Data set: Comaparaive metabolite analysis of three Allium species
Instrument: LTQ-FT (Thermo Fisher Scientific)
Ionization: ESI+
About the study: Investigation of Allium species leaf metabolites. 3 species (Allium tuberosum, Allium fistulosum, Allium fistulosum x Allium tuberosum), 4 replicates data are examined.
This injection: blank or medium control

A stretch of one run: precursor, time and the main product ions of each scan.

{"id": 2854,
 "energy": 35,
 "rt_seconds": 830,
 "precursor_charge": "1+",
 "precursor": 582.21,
 "mz_values": [207.14,223.11,267.05,281.11,355.12,370.90,444.97,518.82],
 "intensity_values": [2,5,4,4,27,100,2,12]}

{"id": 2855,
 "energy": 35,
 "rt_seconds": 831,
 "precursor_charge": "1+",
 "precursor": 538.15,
 "mz_values": [195.21,281.07,283.18,301.18,303.14,378.75,422.08,425.33,446.26,464.94,469.88,480.58,491.74,496.93,505.16,510.16,519.04,519.89,520.93,523.27,526.06,529.22],
 "intensity_values": [21,27,62,33,23,24,22,20,38,22,42,22,56,28,24,29,56,100,95,22,33,35]}

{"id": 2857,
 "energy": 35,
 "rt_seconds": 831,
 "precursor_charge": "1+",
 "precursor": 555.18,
 "mz_values": [267.05,298.04,355.01,355.96,371.06,372.03,408.83,450.13,453.16,457.78,467.11,498.83,505.04,508.76,509.76,511.63,519.52,520.15,536.80,537.68,539.56,542.69],
 "intensity_values": [6,6,6,20,55,100,9,6,10,8,6,7,7,16,7,5,10,6,26,14,15,10]}

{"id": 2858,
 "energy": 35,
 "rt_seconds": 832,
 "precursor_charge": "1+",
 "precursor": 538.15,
 "mz_values": [281.05,282.33,283.26,294.15,297.27,311.82,372.13,391.93,392.63,469.85,471.55,474.86,478.08,479.45,491.92,492.99,497.21,510.66,520.12,521.02,522.33,526.30],
 "intensity_values": [58,33,36,33,27,29,41,28,25,75,51,35,32,76,76,32,27,50,100,34,41,52]}

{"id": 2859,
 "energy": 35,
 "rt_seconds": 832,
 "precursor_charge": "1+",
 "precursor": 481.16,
 "mz_values": [167.12,224.07,239.84,351.20,371.03,388.77,400.89,434.86,435.69,438.55,439.95,443.01,445.34,446.09,452.75,454.81,457.21,458.09,463.24,463.99,466.07,480.86],
 "intensity_values": [3,3,4,3,4,4,3,12,7,3,100,3,5,9,3,3,3,4,20,13,8,3]}

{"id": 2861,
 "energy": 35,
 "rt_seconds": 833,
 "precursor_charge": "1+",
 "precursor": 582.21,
 "mz_values": [207.06,223.07,267.04,281.05,297.05,355.11,370.94,444.90,451.89,518.80],
 "intensity_values": [3,7,5,4,3,26,100,2,3,10]}

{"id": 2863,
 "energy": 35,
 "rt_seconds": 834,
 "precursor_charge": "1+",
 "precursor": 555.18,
 "mz_values": [239.86,282.20,355.38,356.14,371.00,371.99,408.67,409.85,457.29,467.71,495.58,509.80,510.64,513.79,520.01,536.05,536.89,537.90,539.64,542.36,547.08,552.69],
 "intensity_values": [3,3,13,20,48,100,25,4,3,9,4,3,6,6,6,5,6,12,11,7,5,3]}

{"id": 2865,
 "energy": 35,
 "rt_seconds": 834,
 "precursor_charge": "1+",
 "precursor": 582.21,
 "mz_values": [207.05,223.15,267.05,281.07,355.08,370.98,444.90,451.91,518.83],
 "intensity_values": [2,4,4,3,31,100,2,3,10]}

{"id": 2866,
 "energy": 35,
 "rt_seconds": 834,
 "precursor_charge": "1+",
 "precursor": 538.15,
 "mz_values": [213.43,281.09,378.94,379.55,408.38,425.58,446.08,458.02,462.33,469.93,491.90,494.33,495.05,496.77,498.66,504.71,505.31,506.63,520.26,522.98,524.02,529.11],
 "intensity_values": [26,53,49,23,21,23,65,21,73,29,24,24,21,79,37,26,27,44,100,59,28,32]}

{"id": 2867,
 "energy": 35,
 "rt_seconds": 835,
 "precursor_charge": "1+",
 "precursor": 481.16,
 "mz_values": [303.13,318.89,334.79,366.77,370.27,371.96,410.07,425.60,434.93,435.73,439.91,440.86,445.98,452.68,453.51,454.27,457.16,457.93,462.92,463.72,466.14,469.16],
 "intensity_values": [5,3,3,3,4,9,7,6,15,5,100,4,9,10,3,6,8,6,27,34,4,5]}

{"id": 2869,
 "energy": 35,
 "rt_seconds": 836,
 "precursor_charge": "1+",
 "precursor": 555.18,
 "mz_values": [267.25,355.11,356.07,370.99,371.95,408.84,452.45,458.00,474.64,496.21,508.66,513.86,516.98,519.73,527.96,531.40,537.01,537.93,539.77,540.86,545.43,548.73],
 "intensity_values": [6,6,12,46,100,15,5,5,5,6,16,5,5,29,8,7,26,13,15,7,6,13]}

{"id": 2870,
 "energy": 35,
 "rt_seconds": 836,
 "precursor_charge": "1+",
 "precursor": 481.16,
 "mz_values": [166.80,179.10,371.91,406.86,431.34,434.92,435.79,439.89,441.04,443.19,445.95,452.56,453.38,457.57,463.12,464.09,466.00],
 "intensity_values": [2,2,3,2,3,16,4,100,3,8,18,2,2,21,17,4,7]}

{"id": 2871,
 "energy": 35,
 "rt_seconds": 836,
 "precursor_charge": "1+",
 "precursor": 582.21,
 "mz_values": [207.03,223.11,267.07,281.10,355.06,370.92,444.95,451.92,518.82],
 "intensity_values": [3,5,4,4,26,100,2,2,12]}

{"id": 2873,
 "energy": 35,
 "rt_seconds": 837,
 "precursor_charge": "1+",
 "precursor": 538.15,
 "mz_values": [223.30,279.41,281.13,283.12,350.99,397.15,439.41,446.04,457.68,469.41,472.13,490.97,491.73,492.68,497.48,504.88,509.69,511.25,519.76,520.76,521.93,537.75],
 "intensity_values": [18,24,84,39,19,20,43,52,25,39,60,19,38,19,56,31,25,36,100,57,49,40]}

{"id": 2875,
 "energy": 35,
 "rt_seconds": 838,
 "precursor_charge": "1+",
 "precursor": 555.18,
 "mz_values": [355.08,356.16,370.97,372.08,408.98,452.34,466.51,469.57,474.59,505.79,509.01,513.98,518.65,519.85,520.69,528.26,537.04,538.29,538.95,539.67,540.60,543.32],
 "intensity_values": [9,22,79,100,22,14,10,12,11,11,30,8,10,23,12,9,48,17,11,19,11,8]}

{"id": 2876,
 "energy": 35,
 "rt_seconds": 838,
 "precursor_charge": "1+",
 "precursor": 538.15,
 "mz_values": [281.23,283.07,312.47,379.93,409.78,423.05,432.79,444.14,446.09,464.15,465.71,470.07,471.38,491.56,492.43,493.22,501.94,503.88,509.07,510.36,519.95,520.90],
 "intensity_values": [37,20,28,33,23,18,22,20,44,21,36,26,49,71,23,34,23,23,36,26,100,33]}

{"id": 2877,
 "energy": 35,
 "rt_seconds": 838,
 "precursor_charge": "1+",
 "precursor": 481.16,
 "mz_values": [224.08,318.74,335.20,367.11,371.38,372.21,435.04,435.93,437.06,437.92,440.00,444.99,445.96,448.35,453.43,456.33,457.41,459.28,462.81,463.63,465.97,480.84],
 "intensity_values": [2,2,3,2,5,4,9,4,5,3,100,3,14,3,7,8,17,4,13,33,3,3]}

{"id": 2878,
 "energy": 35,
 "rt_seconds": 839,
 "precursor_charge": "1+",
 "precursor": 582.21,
 "mz_values": [207.11,223.13,267.13,281.07,355.03,370.91,445.04,518.79],
 "intensity_values": [3,4,4,4,26,100,2,10]}

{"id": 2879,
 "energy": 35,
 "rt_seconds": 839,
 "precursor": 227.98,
 "mz_values": [83.13,88.14,95.06,102.17,109.29,116.09,130.21,149.27,165.31,175.37,177.25,182.07,184.22,187.01,191.31,195.47,199.96,207.91,209.17,210.03,210.99,212.08],
 "intensity_values": [6,11,6,12,11,6,8,6,6,8,8,5,8,100,14,9,11,9,18,16,6,9]}

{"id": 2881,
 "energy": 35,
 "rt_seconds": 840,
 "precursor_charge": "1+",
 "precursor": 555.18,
 "mz_values": [355.23,356.22,370.88,371.91,408.67,418.86,445.84,458.10,491.22,508.69,519.31,520.00,526.83,531.91,534.65,536.19,536.99,537.72,538.39,539.60,542.91,548.39],
 "intensity_values": [15,11,57,100,6,5,8,8,6,7,12,18,6,8,5,11,25,9,6,18,17,5]}

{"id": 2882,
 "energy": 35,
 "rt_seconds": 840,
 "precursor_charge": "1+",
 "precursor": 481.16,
 "mz_values": [168.08,223.07,297.83,340.00,344.94,370.94,372.11,390.98,406.54,407.40,434.93,438.85,439.92,440.94,446.02,452.96,457.18,462.58,463.54,465.80,466.79,473.15],
 "intensity_values": [2,3,4,2,2,2,6,4,3,3,9,2,100,3,10,5,7,5,19,4,3,3]}

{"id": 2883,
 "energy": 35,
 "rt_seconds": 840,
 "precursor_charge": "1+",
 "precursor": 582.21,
 "mz_values": [207.15,223.01,267.08,281.16,355.11,370.89,445.05,502.95,518.80],
 "intensity_values": [3,6,4,4,26,100,2,2,11]}

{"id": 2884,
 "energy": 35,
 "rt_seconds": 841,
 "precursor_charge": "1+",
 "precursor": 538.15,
 "mz_values": [251.58,281.29,283.22,335.02,344.08,425.94,437.92,446.17,449.27,491.02,491.88,492.95,494.97,496.53,498.95,504.98,510.63,519.91,520.99,522.80,525.92,529.48],
 "intensity_values": [13,51,14,12,15,21,12,17,14,15,38,40,13,15,20,15,15,100,39,18,26,16]}

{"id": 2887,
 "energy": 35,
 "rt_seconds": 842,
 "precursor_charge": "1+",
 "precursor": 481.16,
 "mz_values": [371.59,372.29,434.89,435.66,439.88,443.02,445.89,453.79,457.09,457.93,462.23,463.09,463.71,465.95],
 "intensity_values": [5,3,10,2,100,2,10,3,6,2,3,18,7,7]}

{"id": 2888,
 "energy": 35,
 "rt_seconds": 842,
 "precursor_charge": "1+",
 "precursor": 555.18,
 "mz_values": [355.07,356.09,370.92,372.02,404.83,408.89,421.06,427.54,465.07,467.25,505.50,508.37,509.13,509.90,513.21,519.67,533.92,534.84,536.23,537.16,539.77,542.31],
 "intensity_values": [9,15,81,100,6,8,8,12,7,6,11,13,5,10,6,36,7,7,5,35,10,12]}

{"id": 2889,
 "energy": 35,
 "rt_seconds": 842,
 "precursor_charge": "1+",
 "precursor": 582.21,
 "mz_values": [207.19,223.03,267.12,281.18,355.07,371.02,502.93,518.88,535.82],
 "intensity_values": [3,6,3,4,29,100,2,9,2]}

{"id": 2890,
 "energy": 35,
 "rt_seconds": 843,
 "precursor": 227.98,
 "mz_values": [88.15,95.22,102.09,121.18,128.08,158.21,165.15,182.16,184.09,185.06,185.88,187.01,191.34,193.21,194.96,200.01,204.98,207.62,209.16,209.97,211.12,228.02],
 "intensity_values": [6,8,15,14,7,10,9,15,18,8,7,100,10,8,18,7,7,9,13,25,12,8]}

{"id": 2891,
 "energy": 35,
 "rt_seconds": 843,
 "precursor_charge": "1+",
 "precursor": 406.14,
 "mz_values": [315.93,316.81,327.91,334.08,362.97,364.86,367.86,382.25,382.88,387.89],
 "intensity_values": [3,9,3,2,3,100,3,10,15,6]}

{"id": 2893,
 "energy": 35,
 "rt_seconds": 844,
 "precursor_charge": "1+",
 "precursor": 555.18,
 "mz_values": [355.01,356.07,371.00,372.09,408.87,439.05,461.22,462.16,468.12,470.42,490.87,509.49,510.47,513.72,519.42,520.11,534.13,536.43,537.33,539.60,543.06,548.48],
 "intensity_values": [10,34,79,100,15,5,11,14,9,6,7,7,6,7,29,20,19,30,30,13,9,7]}

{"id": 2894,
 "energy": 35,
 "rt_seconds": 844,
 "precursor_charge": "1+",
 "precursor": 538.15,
 "mz_values": [281.36,282.53,283.23,299.46,353.15,379.14,422.03,424.94,447.67,452.88,491.35,491.95,493.88,496.79,505.02,510.05,514.45,519.90,520.77,522.72,529.25,537.83],
 "intensity_values": [18,20,31,21,16,24,18,23,14,12,36,19,15,40,44,24,20,55,100,52,16,15]}

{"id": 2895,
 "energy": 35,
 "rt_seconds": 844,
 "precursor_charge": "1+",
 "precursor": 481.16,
 "mz_values": [297.11,370.88,372.09,424.47,434.40,439.89,441.08,446.01,456.11,457.48,462.49,463.63,465.05,466.12],
 "intensity_values": [2,2,4,2,3,100,3,13,4,7,6,17,3,4]}

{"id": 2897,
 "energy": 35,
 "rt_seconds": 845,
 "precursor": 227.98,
 "mz_values": [88.19,95.40,102.19,113.18,116.30,121.36,135.28,149.06,158.30,165.33,172.07,181.96,184.08,186.51,187.14,191.18,196.32,199.12,200.02,209.13,210.12,211.80],
 "intensity_values": [22,9,23,16,9,14,12,14,11,9,14,13,15,50,100,8,9,16,15,25,44,29]}

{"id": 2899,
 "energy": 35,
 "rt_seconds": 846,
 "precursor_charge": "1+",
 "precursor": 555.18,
 "mz_values": [305.38,355.16,356.04,364.18,370.87,372.01,407.30,408.82,481.83,508.62,513.40,519.23,519.92,535.69,536.74,537.48,538.63,539.73,540.69,541.48,543.78,548.41],
 "intensity_values": [5,11,22,4,39,100,4,5,5,17,7,5,8,4,22,17,6,6,13,6,8,12]}

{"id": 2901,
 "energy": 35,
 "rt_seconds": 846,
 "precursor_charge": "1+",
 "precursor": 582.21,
 "mz_values": [207.15,223.12,267.06,281.00,297.05,355.05,370.94,444.90,518.74],
 "intensity_values": [3,5,5,3,2,31,100,3,11]}

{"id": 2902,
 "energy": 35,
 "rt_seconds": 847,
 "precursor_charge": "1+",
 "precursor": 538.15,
 "mz_values": [195.19,298.63,326.16,356.38,393.77,452.80,462.62,465.24,469.97,471.82,477.89,491.86,496.56,499.37,504.53,506.17,507.10,509.00,519.88,520.94,522.16,522.83],
 "intensity_values": [13,31,25,15,21,11,36,15,41,46,33,75,36,12,78,27,35,25,100,60,47,46]}

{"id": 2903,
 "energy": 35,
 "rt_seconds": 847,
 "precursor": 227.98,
 "mz_values": [86.06,88.14,95.29,102.13,109.13,116.32,121.30,130.27,144.31,156.12,165.07,171.57,183.45,184.06,185.02,186.92,192.05,200.32,204.74,209.18,210.18,211.08],
 "intensity_values": [9,6,8,10,8,6,7,16,10,10,10,9,6,7,9,100,6,12,13,26,21,7]}

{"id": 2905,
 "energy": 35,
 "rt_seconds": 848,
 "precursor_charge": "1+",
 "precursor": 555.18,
 "mz_values": [266.97,268.16,355.20,356.13,358.23,371.10,372.06,495.11,501.60,508.69,513.74,519.84,525.38,526.44,529.18,536.37,537.12,538.27,539.79,543.36,548.33,549.03],
 "intensity_values": [6,9,16,25,5,73,100,7,10,19,7,32,6,13,7,21,44,14,22,7,11,7]}

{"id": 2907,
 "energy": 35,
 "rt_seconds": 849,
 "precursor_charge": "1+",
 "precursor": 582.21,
 "mz_values": [207.11,223.20,267.11,281.13,297.03,355.14,370.96,451.97,518.72],
 "intensity_values": [3,6,4,3,2,23,100,3,9]}

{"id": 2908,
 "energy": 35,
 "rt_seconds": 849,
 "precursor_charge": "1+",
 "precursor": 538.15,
 "mz_values": [243.24,309.39,313.98,328.03,379.95,392.94,449.17,457.00,460.24,469.86,476.96,482.29,484.57,485.75,491.86,501.92,504.91,519.81,520.61,521.77,522.96,529.05],
 "intensity_values": [14,14,13,11,14,13,13,11,12,27,11,11,13,19,50,20,58,79,100,19,26,22]}

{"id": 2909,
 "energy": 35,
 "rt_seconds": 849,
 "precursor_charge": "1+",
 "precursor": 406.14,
 "mz_values": [301.86,315.83,316.79,334.80,360.02,361.80,364.93,369.91,376.13,381.97,382.71,387.72,390.41,391.26,397.93],
 "intensity_values": [2,4,9,2,5,3,100,8,2,5,27,9,5,4,2]}

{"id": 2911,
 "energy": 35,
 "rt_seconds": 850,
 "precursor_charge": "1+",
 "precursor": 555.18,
 "mz_values": [268.11,288.25,300.03,355.23,356.14,371.00,372.02,406.27,408.86,452.46,467.15,491.54,508.70,509.71,519.95,533.57,536.44,537.48,538.55,539.63,540.27,541.39],
 "intensity_values": [4,3,4,7,12,89,100,4,13,8,13,7,15,4,21,3,19,37,8,17,11,7]}

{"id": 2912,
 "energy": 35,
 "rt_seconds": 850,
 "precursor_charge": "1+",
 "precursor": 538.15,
 "mz_values": [281.09,372.17,392.42,393.91,395.81,445.80,456.68,462.65,469.73,473.44,474.94,477.72,491.95,494.81,496.60,501.97,505.02,511.08,519.85,520.87,522.98,523.80],
 "intensity_values": [19,13,21,12,13,14,18,31,17,20,18,11,100,41,11,14,42,12,76,65,14,28]}

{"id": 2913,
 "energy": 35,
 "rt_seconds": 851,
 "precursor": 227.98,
 "mz_values": [95.11,102.10,109.21,116.23,121.11,125.26,130.23,133.14,149.11,157.96,165.19,182.09,183.15,183.99,186.98,191.39,200.20,204.95,209.36,210.26,211.10,212.02],
 "intensity_values": [8,19,8,5,10,6,7,9,6,5,7,10,6,13,100,5,8,9,27,5,14,8]}

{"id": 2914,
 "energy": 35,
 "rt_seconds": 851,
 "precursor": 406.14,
 "mz_values": [316.81,334.80,349.59,360.16,361.88,363.04,364.93,382.54,383.23,388.02,388.81,390.97,399.07],
 "intensity_values": [13,3,2,2,4,6,100,34,3,6,4,4,3]}

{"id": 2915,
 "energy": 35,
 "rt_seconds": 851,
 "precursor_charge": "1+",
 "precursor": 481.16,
 "mz_values": [274.96,304.89,318.63,371.87,391.23,396.85,416.77,419.19,421.18,435.04,435.89,436.76,438.81,439.97,442.76,444.77,445.79,453.57,457.26,462.58,463.41,464.13],
 "intensity_values": [4,3,4,14,3,5,4,3,3,10,3,3,5,100,3,8,12,4,13,8,28,3]}

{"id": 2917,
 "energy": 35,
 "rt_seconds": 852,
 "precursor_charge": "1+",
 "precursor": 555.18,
 "mz_values": [355.01,356.14,370.85,371.98,408.95,452.99,474.29,482.87,508.86,509.98,510.97,512.95,513.85,516.85,519.48,520.08,526.31,536.39,537.28,538.20,539.99,540.73],
 "intensity_values": [10,23,40,100,17,7,18,6,26,17,11,6,12,8,9,19,19,12,30,8,13,9]}

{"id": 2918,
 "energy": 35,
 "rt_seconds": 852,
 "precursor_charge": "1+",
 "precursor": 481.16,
 "mz_values": [298.01,318.79,366.94,370.72,371.94,396.02,434.88,435.64,439.85,445.81,446.56,456.37,457.61,462.78,463.40,464.08,465.78],
 "intensity_values": [6,5,6,3,6,3,10,3,100,14,2,2,7,7,28,4,5]}

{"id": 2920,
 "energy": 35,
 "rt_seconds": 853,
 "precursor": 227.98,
 "mz_values": [85.11,88.16,95.35,100.25,101.97,109.24,121.21,135.33,165.21,182.09,183.99,185.03,186.95,191.27,195.40,200.09,205.00,209.44,210.12,212.18,218.62,227.71],
 "intensity_values": [5,10,5,4,7,4,4,5,16,5,7,4,100,14,4,5,9,12,9,4,11,4]}

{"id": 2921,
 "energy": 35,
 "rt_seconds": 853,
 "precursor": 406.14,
 "mz_values": [306.24,316.80,333.94,347.03,360.20,364.96,370.45,375.44,382.57,388.99,390.49,391.09],
 "intensity_values": [3,13,2,2,2,100,5,3,30,2,3,7]}

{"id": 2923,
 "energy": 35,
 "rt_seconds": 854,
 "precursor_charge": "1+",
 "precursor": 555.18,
 "mz_values": [223.06,354.91,356.18,370.88,371.89,408.87,458.01,461.48,466.26,482.89,508.70,519.56,520.40,526.80,536.62,537.39,538.11,539.47,540.19,540.85,542.61,548.37],
 "intensity_values": [11,9,32,57,100,18,15,11,10,11,18,17,18,9,36,13,9,14,11,10,9,17]}

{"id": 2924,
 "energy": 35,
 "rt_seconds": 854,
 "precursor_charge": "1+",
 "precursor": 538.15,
 "mz_values": [279.06,281.07,433.39,451.30,456.82,460.80,469.67,478.41,484.84,491.79,492.91,493.99,496.36,504.80,506.06,510.31,519.91,520.84,522.01,523.00,523.89,527.20],
 "intensity_values": [37,100,21,30,20,45,23,84,30,23,56,29,36,54,18,52,71,88,95,59,38,23]}

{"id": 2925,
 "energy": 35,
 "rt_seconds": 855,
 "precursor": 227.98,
 "mz_values": [81.20,85.01,88.19,95.11,109.06,116.22,121.15,130.27,165.28,166.17,171.30,184.06,185.03,186.98,191.12,193.41,200.15,204.90,207.03,209.03,210.16,210.96],
 "intensity_values": [3,3,4,4,8,6,7,7,7,10,8,4,9,100,8,5,12,15,5,31,14,10]}

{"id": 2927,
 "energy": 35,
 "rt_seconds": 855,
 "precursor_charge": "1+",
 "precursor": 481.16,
 "mz_values": [149.03,224.07,371.19,371.95,388.92,396.40,434.79,436.01,439.87,445.93,451.05,451.94,452.71,457.07,457.80,463.22,464.04,465.13,466.26,467.24],
 "intensity_values": [3,2,3,5,3,2,8,4,100,17,3,2,5,3,6,29,6,4,5,3]}

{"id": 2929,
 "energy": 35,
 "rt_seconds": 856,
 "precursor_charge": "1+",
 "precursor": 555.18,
 "mz_values": [267.13,298.14,356.13,370.98,372.03,408.92,426.40,467.07,473.44,508.84,510.24,513.44,519.94,520.82,525.99,527.09,534.11,535.81,537.18,538.05,539.92,540.80],
 "intensity_values": [11,6,17,46,100,8,6,9,7,7,9,6,15,6,7,7,8,13,38,10,7,6]}

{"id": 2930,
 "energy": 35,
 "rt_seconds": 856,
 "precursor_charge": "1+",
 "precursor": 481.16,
 "mz_values": [224.12,296.48,318.87,350.10,371.13,372.06,421.96,431.18,434.91,435.77,439.93,444.90,446.06,452.83,455.26,456.23,457.10,457.71,463.28,463.94,465.24,466.00],
 "intensity_values": [4,3,4,4,5,9,3,3,5,5,100,5,19,7,5,4,3,5,16,8,3,4]}

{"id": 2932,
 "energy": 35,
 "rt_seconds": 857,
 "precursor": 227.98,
 "mz_values": [81.24,88.18,95.13,102.06,116.12,121.19,135.29,149.23,165.20,166.07,182.13,183.90,185.18,186.98,191.22,199.21,204.95,206.98,209.35,210.14,212.12,220.43],
 "intensity_values": [5,7,4,13,6,4,5,4,7,5,10,5,6,100,10,4,5,5,17,16,4,5]}

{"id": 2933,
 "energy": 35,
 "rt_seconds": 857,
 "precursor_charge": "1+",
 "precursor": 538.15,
 "mz_values": [281.10,283.26,298.24,326.38,343.95,373.25,449.59,461.97,465.33,466.71,469.73,472.14,492.28,494.90,496.48,504.82,507.93,519.96,520.76,521.73,523.00,523.81],
 "intensity_values": [71,43,27,28,35,30,46,26,41,30,47,52,50,63,30,45,71,100,87,23,55,43]}

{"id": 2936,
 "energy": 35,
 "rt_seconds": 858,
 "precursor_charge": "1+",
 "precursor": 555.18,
 "mz_values": [270.18,282.16,296.97,332.87,355.16,356.22,370.90,371.93,408.79,424.74,437.46,457.26,466.95,508.73,510.93,518.83,519.82,536.68,537.43,539.82,540.94,542.70],
 "intensity_values": [4,4,6,8,19,11,53,100,4,6,4,7,10,15,5,10,22,9,7,13,7,7]}

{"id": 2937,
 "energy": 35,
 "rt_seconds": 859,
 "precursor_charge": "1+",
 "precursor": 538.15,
 "mz_values": [266.11,297.21,341.92,366.97,394.33,424.98,425.72,457.85,462.55,469.77,471.62,478.73,480.74,496.48,504.75,508.86,510.17,519.53,520.65,521.91,526.33,528.87],
 "intensity_values": [13,12,16,12,13,14,16,20,24,25,16,14,15,38,73,34,17,12,100,26,19,12]}

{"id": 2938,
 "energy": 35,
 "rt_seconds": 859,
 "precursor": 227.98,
 "mz_values": [81.08,83.06,88.21,95.25,102.14,109.17,116.18,123.20,128.22,149.25,165.01,181.67,185.03,186.92,191.09,195.20,197.52,200.05,204.86,209.17,210.08,211.20],
 "intensity_values": [5,4,10,4,9,11,7,4,5,5,8,6,7,100,5,6,7,6,9,16,23,8]}

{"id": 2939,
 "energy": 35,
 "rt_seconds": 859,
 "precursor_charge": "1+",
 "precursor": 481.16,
 "mz_values": [223.06,318.92,371.75,434.86,435.82,439.89,445.90,452.89,453.54,457.12,462.39,463.43,465.86,466.83],
 "intensity_values": [3,2,10,6,5,100,12,5,4,2,6,23,5,3]}

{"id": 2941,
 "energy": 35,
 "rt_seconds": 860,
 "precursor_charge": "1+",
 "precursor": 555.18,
 "mz_values": [355.20,356.08,371.01,372.03,407.80,408.86,452.60,458.03,493.91,508.90,511.06,519.86,520.74,524.35,536.38,537.28,538.29,539.35,539.99,542.96,546.69,548.24],
 "intensity_values": [12,20,47,100,18,15,10,14,7,37,9,54,8,7,36,42,11,16,7,8,6,25]}

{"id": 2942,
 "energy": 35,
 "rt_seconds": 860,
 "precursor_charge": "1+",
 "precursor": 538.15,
 "mz_values": [223.16,281.98,283.16,326.44,339.21,445.94,479.01,481.82,491.71,492.39,494.59,496.58,505.06,507.85,509.69,518.85,519.94,521.03,521.79,522.45,523.53,535.57],
 "intensity_values": [16,17,45,14,25,37,20,18,57,15,16,30,17,40,25,24,100,27,39,25,22,15]}
